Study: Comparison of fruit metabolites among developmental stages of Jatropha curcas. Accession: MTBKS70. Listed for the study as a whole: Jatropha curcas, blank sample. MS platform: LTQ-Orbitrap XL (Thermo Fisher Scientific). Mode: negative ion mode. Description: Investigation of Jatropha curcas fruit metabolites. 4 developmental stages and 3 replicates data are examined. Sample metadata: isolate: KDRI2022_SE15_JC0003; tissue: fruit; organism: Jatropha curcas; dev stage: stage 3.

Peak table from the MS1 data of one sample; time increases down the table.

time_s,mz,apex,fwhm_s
850,692.175,1.5e6,10
853,413.071,4.8e6,8
853,513.087,1.5e6,8
855,169.014,3.9e7,5
855,125.024,6.2e6,13
858,169.014,5.6e7,8
858,339.035,1.2e7,8
858,518.122,4.3e6,13
858,388.983,8.9e5,13
862,161.045,2.9e6,11
863,581.044,1.5e6,8
866,411.023,6.3e7,10
866,241.002,1.9e6,10
866,823.053,1.6e6,8
866,868.111,1.1e6,8
876,487.108,5.0e6,9
887,161.045,3.4e6,23
889,179.056,1.2e7,76
889,207.051,4.8e6,394
898,218.962,6.3e6,245
898,160.956,1.6e6,57
898,394.107,1.3e6,236
898,568.070,1.1e6,234
898,528.164,1.1e6,232
899,161.045,3.3e6,23
899,349.105,9.7e5,239
901,831.087,1.8e6,12
905,218.103,7.5e6,9
905,437.213,1.0e6,9
906,567.211,1.1e6,9
913,169.014,2.3e6,9
913,680.175,2.2e6,9
915,331.066,1.6e7,9
915,377.072,2.0e6,9
915,663.140,1.9e6,9
915,367.043,1.1e6,10
915,551.035,8.2e5,9
917,161.045,3.0e6,12
917,483.077,1.5e6,10
917,797.176,1.1e6,10
922,817.072,1.6e6,116
927,759.197,3.4e6,9
929,131.035,2.6e6,11
936,831.087,1.7e6,12
940,483.076,1.5e6,7
945,348.101,6.4e6,242
945,160.956,1.9e6,95
945,697.210,1.2e6,159
945,875.324,9.2e5,244
945,570.067,7.7e5,161
950,351.071,1.2e6,9
950,153.019,9.4e5,9
956,759.197,1.5e6,11
959,315.071,9.0e5,9
961,161.045,3.6e6,89
963,179.056,1.3e7,14
966,179.056,1.3e7,28
973,299.077,1.2e6,9
982,832.186,9.0e5,12
983,483.077,2.3e7,10
983,331.066,2.9e6,10
985,519.053,7.9e5,12
992,179.056,1.2e7,7
997,206.046,9.1e5,7
1003,353.087,5.3e6,9
1010,207.059,1.3e6,239
1010,162.953,1.1e6,247
1013,799.061,2.1e6,105
1013,483.077,1.4e6,12
1017,179.056,1.3e7,14
1022,651.181,8.6e5,9
1025,497.129,5.6e6,10
1025,451.123,3.8e6,7
1025,1011.254,1.8e6,10
1027,597.144,1.6e7,12
1027,198.077,1.3e6,10
1029,395.155,8.6e5,7
1031,161.045,3.4e6,20
1032,179.056,1.2e7,19
1034,949.186,9.5e5,9
1036,645.129,1.6e6,8
1039,483.076,2.8e7,10
1039,519.053,1.3e6,8
1039,967.160,1.3e6,7
1039,832.185,1.0e6,10
1044,627.566,1.9e6,19
1048,577.133,2.3e6,9
1048,987.093,1.5e6,11
1048,329.087,1.2e6,7
1051,1256.140,3.4e6,13
1053,618.560,6.0e6,11
1055,723.191,2.2e6,7
1055,425.165,1.2e6,9
1055,675.191,9.2e5,9
1055,769.197,8.3e5,7
1060,323.134,4.5e6,9
1064,985.077,1.3e6,25
1065,807.088,1.2e6,11
1065,143.035,9.7e5,175
1069,465.102,2.0e6,9
1076,113.024,1.1e6,304
1076,706.577,8.0e5,9
1078,160.956,1.7e6,35
1080,293.123,2.1e6,7
1081,179.056,1.3e7,24
1081,649.067,2.2e6,12
1081,631.056,1.0e6,12
1087,635.087,1.4e6,9
1092,160.956,1.5e6,75
1093,723.191,2.0e6,12
1095,581.149,1.5e7,14
1095,1125.088,2.2e6,9
1097,869.249,4.3e6,10
1097,915.254,9.4e5,10
1099,179.056,1.2e7,12
1100,463.181,1.1e6,9
1100,325.092,9.3e5,9
1100,371.098,8.5e5,9
1102,436.087,3.5e6,9
1102,1151.067,1.9e6,10
1102,575.030,1.8e6,10
1104,163.040,2.5e6,5
1104,465.103,1.9e6,14
1104,774.187,8.3e5,7
1105,865.196,9.2e5,8
1105,919.249,8.4e5,10
1107,191.056,1.1e6,12
1107,803.202,1.1e6,10
1109,337.092,5.2e7,10
1109,675.191,3.4e7,8
1109,163.040,6.3e6,12
1109,517.155,1.9e6,12
1109,987.166,1.7e6,10
1110,686.201,2.2e6,14
1112,649.066,4.9e6,17
1112,631.056,8.9e5,17
1124,633.071,2.3e6,9
1124,391.124,8.3e5,9
1126,161.045,3.1e6,31
1130,568.070,8.8e5,38
1130,528.164,8.2e5,38
1131,1165.083,1.7e6,17
1131,697.210,8.0e5,38
1133,179.056,1.3e7,16
1133,582.038,8.0e5,19
1133,573.032,7.7e5,16
1137,579.134,9.7e6,12
1140,179.056,1.1e7,9
1140,335.077,7.7e6,10
1140,289.071,7.3e6,10
1140,1109.093,5.9e6,8
1140,638.180,1.7e6,10
1140,579.149,1.6e6,7
1140,509.040,9.2e5,8
1140,869.212,8.0e5,8
1142,554.043,1.4e6,10
1143,325.092,1.1e6,7
1148,367.103,6.2e6,10
1150,481.134,2.3e7,10
1150,435.129,1.4e7,10
1150,871.265,5.3e6,7
1150,803.239,3.5e6,8
1150,784.238,2.5e6,10
1150,655.098,1.7e6,10
1152,471.105,1.7e6,10
1153,965.052,1.5e6,8
1155,635.087,1.8e7,8
1158,1269.119,9.4e5,6
1163,951.072,1.1e8,16
1163,1427.112,9.6e6,10
1163,987.048,9.4e5,16
1165,951.574,7.3e6,12
1167,475.032,6.4e6,18
1167,466.027,1.0e6,18
1172,1030.083,2.3e6,11
1173,1109.093,3.1e7,10
1173,554.545,3.6e6,19
1173,1038.081,2.0e6,8
1173,1109.595,2.0e6,8
1173,959.070,1.7e6,11
1173,555.046,1.1e6,19
1175,967.067,2.0e7,10
1175,483.030,3.7e6,11
1175,967.569,8.8e5,10
1178,554.043,6.5e6,19
1183,1127.104,6.0e6,13
1183,563.048,1.7e6,13
1186,635.088,1.8e6,10
1188,179.056,1.1e7,18
1189,183.030,2.0e7,5
1189,983.098,8.2e5,8
1193,183.030,3.4e7,8
1193,367.066,2.6e6,9
1193,532.138,2.2e6,11
1194,563.139,1.7e7,8
1194,402.999,8.0e5,13
1199,603.134,2.4e7,8
1199,1133.094,1.6e6,10
1204,987.093,9.1e5,26
1206,475.033,5.2e6,23
1206,466.027,2.5e6,28
1206,484.038,1.9e6,19
1209,179.056,1.0e7,13
1211,969.083,2.0e7,23
1211,933.061,1.5e6,23
1213,484.540,7.9e5,21
1220,1047.086,8.0e5,13
1222,562.041,9.1e6,13
1222,1125.089,8.1e6,11
1222,553.035,6.7e6,13
1222,1107.078,2.9e6,11
1222,831.088,1.4e6,11
1224,161.045,2.7e6,16
1224,585.043,1.3e6,14
1224,337.092,7.8e5,11
1227,773.083,2.0e6,17
1231,439.181,2.6e6,8
1232,447.092,3.0e7,10
1232,1103.083,1.1e7,19
1232,895.192,7.3e6,7
1236,179.056,1.2e7,21
1236,551.038,2.4e6,22
1236,563.048,1.7e6,10
1239,394.107,7.9e5,88
1239,568.070,7.8e5,30
1242,348.102,4.5e6,66
1244,207.059,9.6e5,48
1250,1165.083,8.9e6,11
1250,582.038,2.4e6,13
1250,1165.585,7.7e5,9
1252,489.103,1.7e6,9
1252,573.033,1.3e6,13
1253,447.092,9.9e6,9
1253,493.097,7.3e6,9
1253,895.192,1.3e6,7
1253,796.201,1.1e6,9
1253,484.038,1.1e6,11
1253,970.088,9.4e5,11
1257,1066.075,8.4e5,18
1259,439.181,2.6e6,9
1260,465.019,3.6e6,36
1260,831.088,1.2e6,9
1262,483.030,8.1e6,34
1262,474.025,6.4e6,34
1264,967.569,2.9e6,27
1268,465.521,1.6e6,32
1268,965.088,1.1e6,11
1273,787.098,9.6e6,9
1275,1443.102,8.3e5,30
1276,1424.089,1.0e6,27
1278,967.067,4.2e7,39
1278,1433.093,1.8e6,27
1278,958.063,1.6e6,34
1280,949.056,2.0e7,38
1280,949.559,8.2e5,34
1282,931.046,4.4e6,36
1287,489.103,3.7e6,11
1287,535.108,1.3e6,9
1293,1165.084,3.3e6,13
1293,582.038,9.9e5,16
1298,476.040,1.5e6,11
1302,839.335,9.3e5,9
1304,160.956,1.7e6,46
1304,207.059,1.4e6,20
1304,568.070,1.1e6,20
1304,697.210,1.0e6,21
1307,179.056,1.2e7,18
1311,593.149,5.4e6,9
1311,903.330,8.9e5,9
1312,161.045,3.0e6,104
1314,587.139,1.2e7,8
1314,567.207,1.8e6,7
1317,432.101,2.7e6,10
1317,617.150,1.5e6,10
1319,469.051,2.6e7,11
1319,939.109,1.8e7,8
1319,685.103,2.6e6,8
1319,939.611,2.2e6,8
1320,169.014,1.5e6,13
1320,643.606,9.9e5,10
1324,467.035,7.7e6,11
1324,476.040,2.9e6,10
1324,935.077,1.2e6,16
1327,953.088,3.0e7,18
1332,431.097,2.5e7,10
1332,863.202,9.5e5,8
1333,179.056,1.1e7,8
1338,981.082,1.4e6,15
1342,161.045,3.0e6,10
1344,453.197,1.8e6,9
1347,543.040,1.3e6,28
1351,447.092,1.3e6,9
1354,179.056,1.3e7,23
1356,161.045,3.3e6,14
1356,570.056,3.0e6,9
1359,113.024,1.3e6,253
1361,160.956,1.6e6,23
1363,603.097,8.4e5,9
1365,477.102,1.3e6,9
1368,179.056,1.4e7,21
1372,379.030,9.0e5,11
1374,545.055,1.5e6,16
1379,1105.098,1.1e6,19
1384,300.998,1.0e7,15
1384,603.003,5.2e6,9
1386,113.024,1.4e6,24
1389,565.191,1.0e6,7
1391,879.160,1.4e6,9
1391,433.113,8.9e5,12
1393,623.160,6.5e6,9
1393,577.154,3.9e6,9
1393,449.108,1.4e6,10
1393,495.113,9.2e5,10
1394,179.056,1.4e7,9
1400,491.045,1.6e6,14
1401,983.098,2.7e6,16
1401,113.024,1.4e6,19
1401,482.040,1.2e6,14
1421,162.953,1.2e6,103
1426,417.212,2.1e6,9
1432,455.212,1.6e6,9
1437,218.962,6.0e6,887
1437,394.107,1.0e6,672
1437,399.024,7.9e5,846
1439,348.101,6.0e6,885
1439,921.098,2.1e6,14
1439,160.956,2.0e6,145
1446,455.212,1.7e6,9
1453,335.040,3.8e6,12
1453,183.029,1.3e6,11
1456,979.066,1.6e6,11
1458,161.045,3.7e6,14
1460,303.050,9.5e5,9
1465,101.024,1.5e6,191
1465,113.024,1.5e6,66
1471,755.108,1.2e6,9
1474,179.056,1.7e7,50
1481,263.019,1.2e6,11
1492,161.045,3.8e6,9
1494,179.056,1.6e7,9
1501,119.035,1.0e6,171
1517,568.070,1.1e6,869
1519,160.956,2.2e6,60
1519,207.059,1.6e6,352
1524,528.164,1.2e6,865
1526,161.045,3.8e6,36
1529,179.056,1.7e7,55
1531,101.024,1.7e6,133
1545,345.170,1.3e6,9
1552,179.056,1.7e7,25
1554,551.102,4.8e6,9
1575,225.061,3.3e7,433
1575,179.056,1.7e7,32
1575,161.045,3.7e6,25
1579,291.134,7.7e5,9
1584,461.107,1.7e6,11
1600,161.045,3.7e6,16
1607,119.035,1.1e6,154
1609,162.953,1.4e6,241
1613,179.056,1.6e7,16
1613,161.045,3.5e6,16
1625,113.024,1.7e6,153
1639,160.956,2.2e6,78
1655,207.051,4.0e6,274
1655,215.032,1.0e6,278
1673,162.953,1.4e6,35
1682,161.045,3.7e6,96
1683,179.056,1.7e7,11
1705,160.956,2.2e6,46
1708,101.024,1.7e6,140
1715,230.986,1.9e6,14
1717,294.981,1.5e6,14
1722,113.024,1.7e6,124
1730,161.045,3.4e6,58
1733,179.056,1.6e7,9
1738,160.956,2.2e6,39
1753,162.953,1.6e6,71
1760,160.956,2.4e6,21
1774,160.956,2.4e6,14
1779,119.035,1.1e6,21
1790,101.024,1.9e6,63
1790,113.024,1.7e6,11
1795,179.056,1.6e7,37
1800,327.217,2.0e7,10
1800,676.325,1.6e6,10
1800,655.441,1.4e6,8
1802,507.280,9.1e5,12
1802,363.193,8.8e5,8
1807,160.956,2.5e6,26
1809,179.056,1.5e7,5
1816,160.956,2.4e6,23
1832,101.024,1.9e6,34
1832,113.024,1.8e6,44
1832,119.035,1.2e6,176
1835,220.959,3.9e6,885
1835,440.927,7.6e5,770
1837,179.056,1.7e7,35
1842,978.409,3.6e6,9
1842,932.403,1.2e6,9
1846,101.024,1.7e6,7
